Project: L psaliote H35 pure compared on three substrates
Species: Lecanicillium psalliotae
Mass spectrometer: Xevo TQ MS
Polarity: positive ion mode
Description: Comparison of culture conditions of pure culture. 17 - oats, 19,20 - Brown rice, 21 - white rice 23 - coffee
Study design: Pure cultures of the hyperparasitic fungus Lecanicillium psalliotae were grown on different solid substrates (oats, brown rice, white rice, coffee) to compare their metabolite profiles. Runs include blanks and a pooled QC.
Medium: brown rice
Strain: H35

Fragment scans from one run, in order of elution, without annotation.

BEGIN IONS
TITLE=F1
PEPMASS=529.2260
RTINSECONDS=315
136.063 46
279.113 76
308.140 100
309.142 28
336.139 33
365.234 33
370.209 37
393.313 69
416.213 26
447.145 26
487.237 30
491.190 39
492.352 32
496.325 30
510.368 47
511.311 44
511.359 46
512.263 29
512.335 35
513.330 34
514.348 40
529.219 47
END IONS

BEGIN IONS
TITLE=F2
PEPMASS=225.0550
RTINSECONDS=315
97.970 80
141.959 50
165.066 35
166.068 34
167.060 59
169.101 35
181.091 43
182.109 56
183.078 45
183.936 31
185.073 100
185.133 31
187.053 38
196.110 99
197.097 31
197.136 29
207.093 90
207.114 73
208.119 41
209.092 40
209.130 77
210.100 30
END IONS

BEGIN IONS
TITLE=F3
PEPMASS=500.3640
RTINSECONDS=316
144.102 3
236.151 67
237.153 45
238.154 7
480.368 3
481.374 100
481.561 3
482.375 26
483.377 4
498.378 4
END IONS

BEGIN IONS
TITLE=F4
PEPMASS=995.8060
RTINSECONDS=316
236.150 6
480.369 21
481.371 6
498.380 100
499.382 28
500.385 4
END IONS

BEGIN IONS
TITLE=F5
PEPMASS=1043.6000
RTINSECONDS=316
334.186 35
512.258 26
513.276 36
529.274 22
538.167 23
674.349 17
688.342 29
689.342 86
690.328 16
690.368 19
894.470 19
895.442 20
896.441 19
912.458 41
913.464 38
986.570 22
1011.534 15
1024.507 100
1025.491 78
1025.535 52
1026.505 74
1027.507 20
END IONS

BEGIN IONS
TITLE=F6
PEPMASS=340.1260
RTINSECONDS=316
167.061 7
195.057 6
280.144 100
281.147 18
294.163 3
END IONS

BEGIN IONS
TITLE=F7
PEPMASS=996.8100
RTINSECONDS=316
236.149 8
480.368 23
481.369 7
498.379 100
499.382 33
500.385 6
END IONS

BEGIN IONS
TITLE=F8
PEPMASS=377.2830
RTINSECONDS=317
67.054 9
102.091 43
123.118 24
124.116 8
202.107 24
302.201 32
303.199 12
311.293 67
312.296 21
326.268 23
326.770 12
328.326 9
333.142 9
335.165 59
335.185 13
336.180 9
337.067 7
337.201 28
338.203 9
368.350 100
369.357 45
377.281 84
END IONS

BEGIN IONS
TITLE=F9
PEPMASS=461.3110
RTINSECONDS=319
177.103 5
245.165 5
247.181 100
248.184 17
411.301 10
429.311 33
430.314 10
443.327 56
444.330 16
END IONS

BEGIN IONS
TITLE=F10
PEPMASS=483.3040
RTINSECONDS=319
131.081 5
236.148 63
324.324 4
422.265 3
424.369 3
442.289 3
443.271 5
443.318 3
445.267 8
450.307 3
451.290 27
454.332 3
464.368 4
464.387 4
465.290 8
466.367 4
467.238 4
467.274 4
467.315 8
468.366 100
END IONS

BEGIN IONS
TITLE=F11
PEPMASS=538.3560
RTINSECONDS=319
260.150 14
278.161 29
279.161 4
369.200 13
370.204 7
379.287 4
401.269 5
447.088 7
477.260 100
478.266 40
479.273 15
496.365 4
497.235 4
497.284 9
497.320 6
498.230 4
498.278 5
498.334 4
499.228 6
499.254 6
499.304 5
499.342 4
END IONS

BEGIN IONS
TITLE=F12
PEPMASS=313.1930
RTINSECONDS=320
95.084 39
127.969 41
184.069 35
189.093 35
213.940 100
215.955 80
227.051 38
233.013 47
235.122 92
240.098 51
265.129 54
269.023 45
271.059 40
271.088 53
271.963 40
271.983 37
272.087 44
273.983 52
275.071 43
281.013 64
283.149 36
311.026 38
END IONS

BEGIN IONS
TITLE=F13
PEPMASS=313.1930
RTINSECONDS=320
83.086 35
145.103 33
156.024 40
184.076 48
213.942 62
215.955 100
235.123 36
240.098 59
253.133 39
265.133 61
266.134 51
271.093 34
271.982 99
273.976 53
274.099 32
276.107 34
276.134 37
296.204 32
310.173 33
311.034 59
313.192 86
END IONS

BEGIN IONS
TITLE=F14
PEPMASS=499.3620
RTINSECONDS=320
144.102 6
236.152 73
237.153 11
480.373 100
480.561 4
481.373 54
482.375 10
END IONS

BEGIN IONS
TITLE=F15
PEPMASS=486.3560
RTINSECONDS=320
144.102 4
236.149 81
237.153 8
468.367 100
469.372 28
470.373 5
END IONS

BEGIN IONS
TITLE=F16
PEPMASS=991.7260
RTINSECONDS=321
104.107 7
184.073 14
478.330 14
479.330 4
496.339 100
497.342 22
498.374 5
END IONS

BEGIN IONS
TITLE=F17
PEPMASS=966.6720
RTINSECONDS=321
85.074 23
96.046 28
113.062 26
114.056 44
131.083 59
243.138 70
355.198 69
369.309 54
370.316 22
395.399 62
396.407 24
593.411 100
593.439 25
594.425 43
835.550 38
836.547 24
853.565 50
854.572 21
935.519 27
947.580 43
948.599 37
951.571 38
END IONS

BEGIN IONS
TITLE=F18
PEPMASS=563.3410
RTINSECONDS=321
86.097 8
125.002 9
184.074 100
185.077 11
493.253 6
525.281 6
END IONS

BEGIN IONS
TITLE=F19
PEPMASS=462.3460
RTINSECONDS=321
184.073 36
247.179 57
271.181 99
291.179 40
324.320 42
336.157 35
365.240 36
369.351 41
418.311 100
421.187 42
421.258 44
430.297 28
430.320 44
433.273 37
443.306 93
443.328 97
443.393 49
444.314 57
445.312 48
446.273 30
446.314 56
447.312 35
END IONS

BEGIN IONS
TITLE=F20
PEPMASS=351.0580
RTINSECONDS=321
81.068 27
156.978 29
170.995 67
195.056 38
199.022 100
207.134 27
222.098 30
253.189 30
254.864 46
255.043 29
255.094 28
258.175 33
283.160 28
297.094 29
309.092 56
309.109 43
311.023 49
311.094 31
311.299 48
312.021 70
312.091 28
333.263 68
END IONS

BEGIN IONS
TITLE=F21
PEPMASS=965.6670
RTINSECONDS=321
113.063 30
114.058 18
131.080 22
243.129 36
324.318 43
355.195 46
369.307 38
373.209 22
395.401 92
396.406 32
531.152 23
593.419 52
835.562 53
836.551 19
935.537 48
936.537 28
947.525 19
947.570 100
948.528 27
948.588 64
949.561 89
950.563 40
END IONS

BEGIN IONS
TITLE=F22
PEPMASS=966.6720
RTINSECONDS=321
114.053 19
165.096 10
243.135 10
324.317 11
355.189 16
355.211 13
369.311 20
395.400 100
396.391 13
396.409 16
593.419 25
594.418 16
835.548 13
853.567 12
935.520 23
935.566 21
936.536 41
947.574 85
948.576 56
949.558 83
950.551 54
951.553 34
END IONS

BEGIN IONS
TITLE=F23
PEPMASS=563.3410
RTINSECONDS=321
86.096 8
184.073 100
185.080 11
330.169 6
331.168 6
349.141 5
463.281 5
476.209 5
493.258 16
503.086 8
521.289 20
522.328 4
523.237 5
523.286 15
523.307 32
524.305 20
525.281 22
525.339 8
546.323 8
547.300 7
547.347 5
548.341 7
END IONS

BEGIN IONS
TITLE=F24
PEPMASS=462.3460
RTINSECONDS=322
85.107 5
147.124 6
247.180 12
248.182 5
271.176 13
317.218 5
335.219 7
383.169 8
418.309 90
419.312 26
421.228 5
433.268 5
436.319 15
443.319 44
443.390 9
444.323 14
445.307 6
445.342 5
446.305 100
447.310 31
448.046 5
458.144 5
END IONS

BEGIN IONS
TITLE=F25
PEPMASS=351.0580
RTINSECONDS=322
170.988 19
171.000 37
172.991 25
185.013 33
219.027 16
240.111 21
254.870 22
258.173 22
267.060 17
271.068 19
279.111 26
283.075 20
297.097 24
299.096 22
309.101 100
309.153 23
310.102 20
311.100 68
323.116 24
336.123 18
337.109 23
349.134 17
END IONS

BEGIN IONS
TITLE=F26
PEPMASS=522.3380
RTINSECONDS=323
86.097 6
125.001 4
184.074 100
185.077 6
481.296 4
504.345 3
END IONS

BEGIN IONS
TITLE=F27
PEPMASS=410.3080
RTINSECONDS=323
211.149 26
254.188 100
255.197 23
284.176 20
369.202 30
378.315 83
379.337 80
380.340 16
391.298 29
391.338 69
392.308 16
END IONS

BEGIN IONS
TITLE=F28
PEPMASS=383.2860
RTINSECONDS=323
81.071 3
84.081 5
116.107 25
123.117 15
241.185 7
311.295 51
312.298 10
316.212 67
317.217 11
344.140 3
368.352 100
369.356 26
370.361 5
END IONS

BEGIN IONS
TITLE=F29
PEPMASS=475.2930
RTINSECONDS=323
275.175 4
276.147 7
277.153 3
291.170 17
292.174 3
429.311 13
430.314 4
447.322 6
457.306 100
458.309 29
459.311 5
END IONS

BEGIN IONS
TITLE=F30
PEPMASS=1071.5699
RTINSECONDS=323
446.062 3
605.252 6
668.325 5
717.290 4
718.317 3
882.390 5
911.423 4
923.427 3
941.425 11
941.468 5
942.434 7
1053.483 100
1054.494 46
1055.494 15
END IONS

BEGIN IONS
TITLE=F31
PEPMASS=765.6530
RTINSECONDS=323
84.081 16
116.108 59
117.113 8
123.119 8
154.124 8
311.294 6
335.054 7
335.285 6
368.353 100
369.351 21
390.345 6
394.371 11
481.371 13
499.223 6
523.256 9
579.245 7
635.303 6
690.571 14
732.479 7
747.397 16
749.515 8
750.510 16
END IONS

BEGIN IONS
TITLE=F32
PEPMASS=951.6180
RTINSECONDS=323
133.105 7
145.025 8
315.240 7
324.320 10
395.403 100
396.404 12
481.315 7
520.167 7
610.391 7
628.734 10
647.452 7
794.318 9
834.356 8
834.497 13
836.398 7
851.528 13
852.391 18
852.518 7
933.522 13
933.556 38
934.544 19
935.545 23
END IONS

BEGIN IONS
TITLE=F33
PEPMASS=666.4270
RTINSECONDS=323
195.057 12
377.263 100
464.331 10
506.330 22
506.349 10
507.331 17
508.354 11
534.324 12
567.335 19
602.381 10
603.416 12
625.437 10
630.333 12
636.320 13
647.340 25
648.345 12
648.383 12
649.382 39
650.356 10
650.403 12
651.339 14
651.442 10
END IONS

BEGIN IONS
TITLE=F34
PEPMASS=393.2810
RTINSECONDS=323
135.119 30
173.097 55
197.135 35
199.109 47
209.133 56
251.177 61
255.210 29
267.164 43
267.176 34
268.182 70
269.188 54
293.187 33
309.220 32
311.295 42
323.236 29
351.152 37
366.336 37
368.348 29
374.295 39
375.298 37
377.282 100
377.322 34
END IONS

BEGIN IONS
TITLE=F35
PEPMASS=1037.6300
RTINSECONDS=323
109.062 45
228.129 77
251.277 46
259.165 69
337.284 41
420.352 40
458.150 42
473.160 72
531.240 82
575.210 47
593.221 58
609.165 44
678.692 59
700.175 55
746.232 41
830.318 50
864.372 42
990.878 41
1005.572 46
1019.471 51
1019.550 43
1020.501 100
END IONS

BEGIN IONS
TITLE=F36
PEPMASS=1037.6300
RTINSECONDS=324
321.254 55
386.161 68
473.163 100
498.377 88
533.240 57
553.126 68
561.287 58
562.241 84
565.245 71
568.181 66
597.177 55
656.268 57
713.346 66
742.557 58
765.693 99
839.213 55
891.463 58
995.545 56
1001.462 54
1006.233 69
1021.449 70
1021.539 63
END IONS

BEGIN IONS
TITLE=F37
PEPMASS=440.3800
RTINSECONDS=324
283.264 27
284.267 5
300.290 13
340.322 100
341.324 22
384.348 3
422.365 5
END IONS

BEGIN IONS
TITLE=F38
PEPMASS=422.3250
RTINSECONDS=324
184.134 4
344.332 8
362.342 13
363.348 4
392.354 38
393.358 11
404.354 100
405.357 30
406.360 5
END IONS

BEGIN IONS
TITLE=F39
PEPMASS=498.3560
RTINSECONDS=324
144.098 4
184.073 4
231.185 4
236.150 58
237.154 8
259.181 9
287.176 22
288.175 5
315.171 6
397.322 5
425.316 24
426.319 7
427.163 7
437.316 21
438.322 6
453.313 10
471.325 6
480.370 100
481.307 30
481.372 36
482.308 12
482.373 7
END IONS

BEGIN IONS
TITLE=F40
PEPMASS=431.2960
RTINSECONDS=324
247.181 5
276.078 5
344.143 7
346.159 3
348.142 4
349.146 16
350.153 4
351.147 66
352.147 13
353.144 11
368.355 3
390.150 24
391.150 10
392.160 7
413.316 100
414.319 30
415.323 5
END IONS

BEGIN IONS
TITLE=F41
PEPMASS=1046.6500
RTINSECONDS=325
355.047 43
413.082 51
413.125 36
441.077 90
442.076 59
523.163 50
552.150 56
554.096 55
617.318 95
654.126 37
654.152 100
680.395 76
692.355 48
693.355 84
803.432 53
803.456 43
804.432 38
986.572 41
1027.589 38
1028.540 63
1028.600 44
1044.538 59
END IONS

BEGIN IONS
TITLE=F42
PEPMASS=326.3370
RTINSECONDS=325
123.076 28
188.073 33
195.054 100
195.073 26
201.901 37
215.890 25
226.878 25
243.882 55
245.889 30
251.115 75
251.126 30
251.179 34
252.121 30
268.976 32
279.115 92
280.116 39
284.213 27
285.100 70
286.093 32
289.077 35
289.093 36
309.199 26
END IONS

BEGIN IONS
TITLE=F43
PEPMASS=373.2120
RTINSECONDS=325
183.115 12
201.090 13
209.133 16
211.145 10
223.150 18
225.170 10
235.148 12
247.149 11
249.163 42
250.167 28
251.174 11
291.069 13
291.214 20
331.132 23
331.169 15
332.174 16
333.155 46
333.181 10
334.159 73
335.165 100
336.162 12
355.071 21
END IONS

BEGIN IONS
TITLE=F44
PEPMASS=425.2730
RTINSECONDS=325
259.178 14
283.168 6
301.178 7
346.340 8
364.345 10
378.337 24
379.305 7
380.201 7
381.313 8
383.178 6
385.190 7
387.206 11
390.336 20
394.358 40
397.322 10
406.359 100
407.293 21
407.361 13
408.292 7
408.347 48
409.306 10
409.348 13
END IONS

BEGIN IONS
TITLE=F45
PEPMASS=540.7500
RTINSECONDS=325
147.120 11
244.160 9
262.245 9
353.207 17
354.216 13
395.140 11
479.275 87
480.280 100
481.285 21
485.261 35
496.256 10
498.285 10
498.326 11
499.238 22
499.333 23
500.307 14
522.347 11
523.248 11
524.263 33
524.313 13
525.292 13
525.331 14
END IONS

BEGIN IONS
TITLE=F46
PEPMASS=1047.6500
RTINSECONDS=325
381.109 12
411.110 15
411.129 13
413.136 11
414.091 10
431.127 8
554.086 33
554.109 8
556.102 32
573.260 38
617.313 11
636.129 15
637.221 10
638.159 12
654.110 11
654.148 63
655.146 21
656.160 100
693.357 22
694.363 17
695.358 14
803.426 9
END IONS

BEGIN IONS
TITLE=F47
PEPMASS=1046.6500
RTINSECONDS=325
385.109 23
394.319 26
413.087 84
414.096 38
429.122 32
441.075 56
573.254 72
575.258 54
598.160 23
617.314 27
618.199 25
636.221 24
638.142 31
654.148 100
693.362 80
915.485 26
926.429 24
983.445 25
1010.551 24
1027.519 39
1027.604 38
1044.536 46
END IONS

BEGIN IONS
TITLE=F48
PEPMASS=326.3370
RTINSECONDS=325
167.060 9
195.055 84
196.060 15
251.118 73
252.122 30
269.128 16
270.134 7
279.113 100
280.117 31
281.119 4
285.103 5
297.120 4
END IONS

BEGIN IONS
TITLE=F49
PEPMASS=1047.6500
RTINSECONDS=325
411.113 30
429.123 44
554.084 39
556.092 19
556.118 20
573.241 15
573.264 35
574.283 15
636.218 16
638.142 22
654.143 62
655.139 24
656.162 100
693.341 16
693.365 51
694.354 17
694.377 24
695.354 18
917.487 17
1028.582 15
1030.566 15
1045.573 30
END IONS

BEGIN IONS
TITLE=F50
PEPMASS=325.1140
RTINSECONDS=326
167.061 5
195.056 59
196.059 7
251.118 74
252.121 13
269.129 18
270.132 3
279.114 100
280.116 19
297.124 6
END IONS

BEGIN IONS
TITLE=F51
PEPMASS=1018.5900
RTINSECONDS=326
378.107 8
461.285 21
489.277 33
490.281 9
538.173 13
573.259 23
575.249 9
617.326 9
619.342 14
633.209 26
664.338 13
665.347 44
666.351 14
858.470 15
871.440 18
888.467 41
889.469 21
973.504 13
1000.516 80
1001.511 100
1002.514 39
1016.533 10
END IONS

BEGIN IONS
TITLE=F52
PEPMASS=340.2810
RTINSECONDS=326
102.093 7
109.100 4
121.102 4
159.115 4
175.078 4
180.869 4
187.146 4
242.049 4
283.172 4
283.264 100
284.264 15
296.257 8
297.192 4
300.096 4
301.077 31
301.132 9
301.237 25
302.072 4
303.136 4
323.196 8
324.241 4
325.246 5
END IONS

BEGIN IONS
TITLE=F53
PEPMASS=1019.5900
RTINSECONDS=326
348.103 9
460.274 12
461.281 16
489.280 46
490.280 9
538.168 13
619.343 12
633.212 15
634.218 10
665.350 41
666.344 14
858.461 14
871.438 20
888.463 36
889.467 24
906.488 11
973.501 13
974.525 9
1000.515 63
1001.510 100
1002.499 41
1003.513 17
END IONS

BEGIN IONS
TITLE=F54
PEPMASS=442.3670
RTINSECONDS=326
111.080 12
121.100 15
173.131 14
227.141 17
284.267 30
285.185 19
301.176 16
303.197 20
340.322 34
341.322 100
382.293 17
393.355 39
401.223 15
405.358 19
414.319 15
423.286 20
423.365 39
424.287 20
425.264 17
425.311 31
427.316 20
442.371 42
END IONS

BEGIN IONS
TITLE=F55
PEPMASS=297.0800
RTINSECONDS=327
167.061 6
195.055 77
196.059 8
251.119 87
252.121 14
269.129 20
270.132 3
279.114 100
280.116 19
281.120 3
END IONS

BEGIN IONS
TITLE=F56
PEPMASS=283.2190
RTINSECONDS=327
145.103 15
195.117 14
197.133 24
210.090 29
213.887 34
214.123 18
223.100 14
223.150 17
225.127 18
237.103 69
237.161 23
241.895 20
251.140 23
255.117 19
255.171 15
265.099 99
265.158 100
266.102 17
266.158 16
267.176 20
268.130 17
268.976 17
END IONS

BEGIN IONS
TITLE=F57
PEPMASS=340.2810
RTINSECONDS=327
95.086 10
187.112 10
197.133 12
201.096 11
255.053 11
278.248 10
283.263 100
297.073 12
297.191 11
298.122 11
301.061 19
301.080 80
301.147 21
301.237 20
302.076 14
308.290 23
308.307 15
313.219 17
323.203 21
324.202 11
325.211 11
END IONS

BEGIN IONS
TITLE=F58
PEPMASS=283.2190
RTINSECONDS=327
145.105 6
173.095 11
199.120 6
209.104 7
210.089 24
213.890 9
222.080 20
223.077 5
226.118 7
237.103 100
237.163 8
238.108 17
241.161 5
246.069 6
255.110 21
255.189 6
265.095 79
265.159 44
266.096 12
266.158 8
266.171 7
268.976 6
END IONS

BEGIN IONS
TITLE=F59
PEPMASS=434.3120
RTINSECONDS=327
135.116 35
292.099 35
349.180 38
353.178 100
355.172 52
375.248 42
375.306 73
376.307 52
393.197 49
394.181 73
401.246 42
404.358 56
416.346 51
419.251 99
419.304 45
END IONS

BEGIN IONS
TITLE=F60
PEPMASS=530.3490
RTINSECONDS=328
102.054 17
130.123 7
136.061 7
156.107 4
216.125 5
392.319 6
408.347 8
410.328 7
424.333 5
424.348 13
434.329 9
452.338 18
468.364 9
470.347 100
471.351 26
484.371 12
491.235 6
491.308 5
492.316 9
512.353 10
513.342 5
513.370 6
END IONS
